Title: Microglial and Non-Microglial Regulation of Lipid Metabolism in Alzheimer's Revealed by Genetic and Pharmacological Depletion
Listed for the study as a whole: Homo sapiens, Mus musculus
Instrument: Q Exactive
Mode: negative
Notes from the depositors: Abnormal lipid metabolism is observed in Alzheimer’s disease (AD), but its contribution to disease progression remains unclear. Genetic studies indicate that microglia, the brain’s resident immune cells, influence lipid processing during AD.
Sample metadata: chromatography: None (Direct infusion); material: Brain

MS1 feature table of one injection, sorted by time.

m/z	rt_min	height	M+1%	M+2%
571.108	0.07	1.2e5	-	-
684.603	0.08	4.2e4	-	-
579.445	0.08	3.1e4	-	-
866.515	0.09	5.8e4	-	-
818.578	0.09	4.5e4	-	-
845.542	0.09	4.1e4	-	-
843.590	0.09	3.7e4	-	-
744.624	0.09	3.1e4	-	-
790.415	0.10	3.0e4	-	-
571.494	0.10	3.2e4	-	-
792.932	0.13	4.1e4	-	-
892.531	0.13	3.9e4	-	-
866.652	0.14	1.6e5	-	-
888.663	0.14	9.2e4	-	-
784.440	0.14	6.8e4	-	-
902.635	0.14	5.9e4	-	-
870.618	0.14	5.9e4	-	-
654.556	0.14	5.8e4	-	-
728.629	0.14	4.9e4	-	-
714.504	0.14	3.8e4	-	-
809.588	0.15	5.8e4	-	-
791.596	0.15	4.2e4	-	-
655.504	0.16	6.0e4	-	-
850.516	0.16	5.3e4	-	-
859.870	0.16	4.8e4	-	-
829.488	0.16	4.3e4	-	-
848.562	0.16	4.1e4	-	-
628.380	0.16	7.8e4	-	-
659.516	0.16	5.3e4	-	-
877.586	0.16	4.4e4	-	-
820.621	0.17	1.4e5	-	-
856.535	0.17	1.2e5	-	-
813.538	0.17	8.1e4	-	-
701.509	0.17	7.7e4	-	-
524.296	0.17	6.6e4	-	-
888.502	0.17	5.8e4	-	-
851.608	0.17	5.7e4	-	-
735.470	0.17	4.8e4	-	-
794.504	0.17	4.4e4	-	-
838.519	0.17	3.8e4	-	-
842.623	0.18	1.5e5	-	-
672.877	0.18	1.4e5	-	-
781.473	0.18	7.5e4	-	-
770.424	0.18	6.8e4	-	-
800.562	0.18	6.6e4	-	-
770.565	0.18	6.1e4	-	-
673.477	0.18	6.0e4	-	-
936.915	0.18	5.7e4	-	-
874.649	0.18	5.3e4	-	-
529.986	0.18	5.3e4	-	-
746.428	0.18	5.0e4	-	-
821.606	0.18	4.9e4	-	-
887.843	0.18	4.5e4	-	-
760.483	0.18	4.4e4	-	-
893.581	0.21	4.3e4	-	-
845.606	0.22	6.5e4	-	-
718.531	0.23	6.3e4	-	-
696.477	0.23	5.5e4	-	-
754.549	0.23	4.1e4	-	-
808.558	0.23	8.4e4	-	-
609.946	0.23	7.0e4	-	-
720.856	0.23	6.6e4	-	-
932.492	0.23	6.5e4	-	-
532.296	0.23	5.0e4	-	-
841.497	0.23	4.2e4	-	-
892.925	0.23	4.1e4	-	-
545.318	0.23	3.8e4	-	-
818.579	0.24	6.4e4	-	-
559.950	0.24	6.0e4	-	-
721.499	0.25	1.3e5	-	-
850.489	0.25	7.0e4	-	-
633.501	0.25	6.2e4	-	-
878.518	0.25	6.2e4	-	-
534.965	0.25	4.5e4	-	-
819.571	0.26	6.4e4	-	-
660.952	0.26	5.1e4	-	-
857.536	0.28	4.6e4	-	-
659.517	0.29	6.9e4	-	-
550.976	0.29	5.3e4	-	-
818.605	0.30	4.7e4	-	-
730.562	0.32	6.9e4	-	-
652.965	0.32	6.9e4	-	-
784.440	0.32	6.9e4	-	-
776.399	0.32	5.4e4	-	-
860.937	0.32	4.7e4	-	-
599.317	0.34	5.4e4	-	-
850.519	0.34	4.6e4	-	-
545.318	0.36	6.9e4	-	-
800.496	0.37	1.7e5	59	-
888.554	0.37	1.6e5	-	-
832.639	0.37	1.6e5	57	-
752.941	0.37	1.5e5	-	-
786.847	0.37	1.5e5	-	-
518.970	0.37	1.5e5	-	-
736.947	0.37	1.4e5	-	-
768.389	0.37	1.4e5	-	-
520.965	0.37	1.4e5	-	-
970.916	0.37	1.4e5	-	-
786.944	0.37	1.4e5	-	-
601.495	0.37	1.4e5	-	-
572.478	0.37	1.3e5	-	-
904.926	0.37	1.3e5	-	-
718.956	0.37	1.3e5	-	-
684.583	0.37	1.3e5	47	-
738.943	0.37	1.3e5	-	-
820.849	0.37	1.3e5	-	-
769.499	0.37	1.2e5	-	-
668.960	0.37	1.2e5	-	-
618.963	0.37	1.2e5	-	-
568.966	0.37	1.2e5	-	-
886.918	0.37	1.2e5	-	-
630.537	0.37	1.2e5	-	-
876.665	0.37	1.2e5	-	-
552.972	0.37	1.1e5	-	-
520.949	0.37	1.1e5	-	-
802.938	0.37	1.1e5	-	-
570.962	0.37	1.1e5	-	-
793.555	0.37	1.0e5	-	-
769.566	0.37	1.0e5	-	-
852.934	0.37	1.0e5	-	-
683.467	0.37	1.0e5	-	-
880.606	0.37	9.8e4	-	-
817.611	0.37	9.8e4	-	-
619.285	0.37	9.7e4	-	-
552.955	0.37	9.6e4	-	-
836.940	0.37	9.3e4	-	-
898.505	0.37	9.2e4	-	-
838.536	0.37	8.9e4	-	-
872.589	0.37	8.8e4	-	-
670.956	0.37	8.6e4	-	-
602.952	0.37	8.4e4	-	-
590.968	0.37	8.2e4	-	-
754.493	0.37	8.2e4	-	-
820.602	0.37	8.0e4	-	-
772.581	0.37	7.5e4	-	-
710.948	0.37	7.5e4	-	-
502.975	0.37	7.5e4	-	-
626.525	0.37	7.5e4	-	-
760.484	0.37	7.4e4	-	-
858.654	0.37	7.1e4	-	-
604.513	0.37	7.0e4	-	-
715.565	0.37	6.9e4	-	-
838.935	0.37	6.9e4	-	-
700.966	0.37	6.6e4	-	-
902.634	0.37	6.3e4	-	-
542.949	0.37	5.7e4	-	-
818.580	0.37	5.5e4	-	-
770.949	0.37	5.3e4	-	-
781.531	0.38	1.7e5	-	-
712.437	0.38	1.6e5	-	-
808.584	0.38	1.4e5	58	-
858.618	0.38	1.4e5	50	-
823.559	0.38	1.3e5	-	-
844.602	0.38	1.2e5	-	-
887.607	0.38	1.2e5	-	-
793.530	0.38	1.2e5	-	-
878.493	0.38	1.2e5	-	-
822.558	0.38	1.2e5	-	-
658.523	0.38	1.1e5	-	-
780.564	0.38	1.1e5	-	-
859.519	0.38	1.1e5	-	-
848.590	0.38	1.0e5	-	-
737.532	0.38	1.0e5	-	-
630.492	0.38	1.0e5	-	-
871.558	0.38	9.9e4	-	-
782.525	0.38	9.6e4	-	-
876.525	0.38	9.3e4	-	-
640.965	0.38	8.7e4	-	-
881.536	0.38	8.0e4	-	-
734.531	0.38	7.8e4	-	-
784.948	0.38	7.3e4	-	-
759.470	0.38	7.2e4	-	-
656.572	0.38	6.8e4	-	-
599.525	0.38	6.6e4	-	-
700.597	0.38	6.5e4	-	-
760.413	0.38	6.5e4	-	-
656.960	0.38	6.3e4	-	-
740.958	0.38	6.3e4	-	-
746.556	0.38	6.1e4	-	-
888.502	0.38	6.0e4	-	-
531.302	0.38	5.9e4	-	-
870.617	0.38	5.7e4	-	-
921.924	0.38	5.6e4	-	-
654.556	0.38	5.5e4	-	-
855.519	0.38	5.0e4	-	-
776.495	0.38	4.9e4	-	-
652.948	0.39	1.3e5	-	-
800.477	0.39	1.3e5	48	-
834.569	0.39	9.7e4	-	-
661.531	0.39	9.0e4	-	-
584.961	0.39	7.0e4	-	-
754.512	0.39	6.2e4	-	-
795.593	0.39	4.8e4	-	-
631.504	0.40	1.7e5	-	-
877.622	0.40	1.2e5	-	-
682.474	0.40	1.2e5	-	-
861.592	0.40	1.2e5	-	-
902.598	0.40	1.1e5	-	-
818.542	0.40	1.1e5	68	-
765.536	0.40	1.0e5	-	-
528.306	0.40	1.0e5	-	-
808.557	0.40	1.0e5	63	-
506.322	0.40	9.4e4	-	-
556.314	0.40	9.1e4	-	-
690.962	0.40	8.9e4	-	-
684.603	0.40	7.0e4	-	-
513.340	0.40	6.8e4	-	-
886.504	0.40	6.7e4	-	-
952.927	0.40	6.4e4	-	-
861.545	0.40	6.2e4	-	-
680.571	0.40	5.6e4	-	-
629.373	0.40	5.6e4	-	-
892.613	0.41	1.5e5	51	-
881.514	0.41	1.4e5	-	-
821.625	0.41	1.2e5	-	-
786.926	0.41	9.5e4	-	-
718.524	0.41	8.9e4	-	-
574.973	0.41	7.2e4	-	-
696.476	0.41	7.1e4	-	-
855.933	0.41	4.2e4	-	-
870.553	0.42	1.3e5	-	-
785.486	0.42	7.2e4	-	-
830.624	0.42	7.0e4	-	-
579.445	0.42	6.5e4	-	-
902.517	0.43	4.7e4	-	-
852.838	0.44	1.3e5	-	-
755.575	0.44	1.2e5	-	-
768.512	0.44	1.2e5	-	-
850.567	0.44	1.1e5	-	-
850.489	0.44	7.7e4	-	-
725.935	0.44	7.1e4	-	-
710.948	0.44	7.0e4	-	-
821.932	0.44	6.5e4	-	-
926.928	0.44	6.2e4	-	-
760.483	0.45	3.9e4	-	-
776.545	0.46	1.7e5	-	-
818.933	0.46	7.9e4	-	-
845.606	0.46	7.5e4	-	-
801.481	0.46	7.1e4	-	-
730.562	0.46	6.3e4	-	-
849.571	0.46	6.2e4	-	-
746.427	0.46	5.3e4	-	-
624.970	0.46	4.9e4	-	-
908.636	0.47	1.1e5	-	-
700.598	0.47	4.8e4	-	-
711.450	0.47	4.3e4	-	-
620.958	0.48	1.4e5	-	-
702.945	0.48	1.4e5	-	-
788.939	0.48	1.3e5	-	-
768.953	0.48	1.2e5	-	-
888.932	0.48	1.0e5	-	-
834.944	0.48	9.7e4	-	-
734.952	0.48	8.7e4	-	-
600.973	0.48	8.7e4	-	-
886.937	0.48	7.7e4	-	-
826.936	0.48	7.0e4	-	-
571.494	0.48	5.6e4	-	-
506.322	0.55	3.4e4	-	-
902.634	0.56	5.4e4	-	-
602.516	0.57	1.6e5	-	-
518.970	0.57	1.5e5	-	-
736.947	0.57	1.4e5	-	-
520.949	0.57	1.4e5	-	-
785.505	0.57	1.2e5	-	-
620.958	0.57	1.2e5	-	-
692.939	0.57	1.1e5	-	-
892.577	0.57	9.3e4	-	-
804.468	0.57	9.1e4	-	-
840.562	0.57	8.3e4	-	-
823.523	0.57	7.8e4	-	-
765.537	0.57	7.5e4	-	-
740.959	0.57	7.2e4	-	-
818.950	0.57	7.1e4	-	-
820.602	0.57	6.5e4	-	-
737.393	0.57	6.5e4	-	-
810.941	0.57	6.4e4	-	-
710.948	0.57	6.1e4	-	-
660.951	0.57	5.9e4	-	-
770.566	0.57	4.9e4	-	-
638.949	0.58	1.6e5	-	-
800.496	0.58	1.6e5	-	-
752.941	0.58	1.5e5	-	-
686.950	0.58	1.5e5	-	-
849.496	0.58	1.4e5	-	-
786.943	0.58	1.3e5	-	-
603.473	0.58	1.2e5	-	-
552.971	0.58	1.0e5	-	-
780.552	0.58	1.0e5	-	-
576.951	0.58	8.8e4	-	-
602.968	0.58	8.7e4	-	-
836.922	0.58	8.7e4	-	-
540.972	0.58	8.3e4	-	-
876.932	0.58	8.0e4	-	-
640.965	0.58	8.0e4	-	-
880.608	0.58	8.0e4	-	-
602.952	0.58	7.7e4	-	-
736.929	0.58	7.7e4	-	-
898.504	0.58	7.7e4	-	-
524.977	0.58	7.4e4	-	-
650.969	0.58	6.9e4	-	-
755.941	0.58	6.7e4	-	-
634.958	0.58	6.6e4	-	-
746.428	0.58	6.6e4	-	-
584.961	0.58	6.5e4	-	-
829.486	0.58	6.0e4	-	-
942.921	0.58	5.9e4	-	-
859.622	0.58	5.7e4	-	-
874.604	0.58	5.4e4	-	-
571.494	0.58	5.3e4	-	-
835.575	0.58	5.1e4	-	-
776.495	0.58	5.1e4	-	-
636.953	0.59	1.5e5	-	-
855.500	0.59	1.4e5	-	-
800.477	0.59	1.3e5	-	-
880.532	0.59	1.0e5	-	-
768.953	0.59	9.8e4	-	-
661.531	0.59	9.7e4	-	-
836.940	0.59	9.7e4	-	-
684.954	0.59	8.3e4	-	-
842.929	0.59	8.1e4	-	-
545.318	0.59	7.6e4	-	-
767.396	0.59	7.3e4	-	-
858.654	0.59	6.5e4	-	-
760.413	0.59	5.8e4	-	-
790.417	0.59	5.7e4	-	-
574.973	0.59	4.8e4	-	-
795.530	0.61	1.1e5	-	-
872.516	0.61	8.1e4	-	-
781.531	0.62	1.6e5	-	-
812.513	0.62	1.6e5	-	-
886.919	0.62	1.6e5	-	-
852.838	0.62	1.5e5	-	-
736.390	0.62	1.5e5	-	-
570.946	0.62	1.5e5	-	-
818.543	0.62	1.3e5	-	-
738.942	0.62	1.3e5	-	-
559.950	0.62	1.2e5	-	-
893.486	0.62	1.2e5	-	-
668.960	0.62	1.1e5	-	-
820.849	0.62	1.1e5	-	-
642.942	0.62	1.1e5	-	-
681.440	0.62	9.6e4	-	-
626.948	0.62	9.4e4	-	-
839.635	0.62	9.1e4	-	-
552.955	0.62	8.5e4	-	-
818.933	0.62	8.0e4	-	-
872.633	0.62	7.9e4	-	-
851.609	0.62	6.7e4	-	-
808.545	0.62	6.2e4	-	-
881.536	0.62	6.2e4	-	-
892.529	0.62	5.1e4	-	-
849.593	0.63	4.1e4	-	-
845.542	0.64	3.3e4	-	-
792.564	0.65	4.1e4	-	-
599.317	0.69	5.1e4	-	-
838.624	0.70	1.4e5	-	-
736.947	0.70	1.4e5	-	-
852.934	0.70	1.4e5	-	-
880.532	0.70	1.3e5	-	-
858.618	0.70	1.2e5	-	-
802.938	0.70	1.2e5	-	-
902.598	0.70	1.1e5	-	-
572.478	0.70	1.1e5	-	-
755.575	0.70	1.0e5	-	-
793.553	0.70	1.0e5	-	-
619.285	0.70	1.0e5	-	-
718.956	0.70	9.7e4	-	-
680.506	0.70	9.1e4	-	-
842.586	0.70	9.1e4	-	-
809.587	0.70	8.4e4	-	-
768.456	0.70	8.3e4	-	-
916.506	0.70	8.1e4	-	-
718.535	0.70	7.7e4	-	-
746.557	0.70	6.0e4	-	-
659.516	0.70	5.0e4	-	-
738.942	0.71	1.4e5	-	-
795.529	0.71	1.1e5	-	-
887.844	0.71	8.2e4	-	-
866.500	0.71	7.5e4	-	-
850.488	0.71	7.1e4	-	-
721.939	0.71	6.3e4	-	-
599.525	0.71	5.9e4	-	-
550.976	0.71	5.8e4	-	-
851.570	0.71	5.5e4	-	-
838.537	0.71	5.0e4	-	-
630.537	0.73	1.1e5	-	-
752.555	0.73	1.0e5	-	-
632.445	0.73	8.2e4	-	-
837.637	0.74	1.7e5	-	-
833.607	0.74	1.7e5	-	-
636.953	0.74	1.6e5	-	-
736.390	0.74	1.6e5	-	-
781.531	0.74	1.5e5	-	-
652.948	0.74	1.5e5	-	-
904.927	0.74	1.5e5	-	-
849.496	0.74	1.4e5	-	-
800.477	0.74	1.3e5	-	-
842.623	0.74	1.3e5	-	-
765.536	0.74	1.2e5	-	-
790.592	0.74	1.2e5	-	-
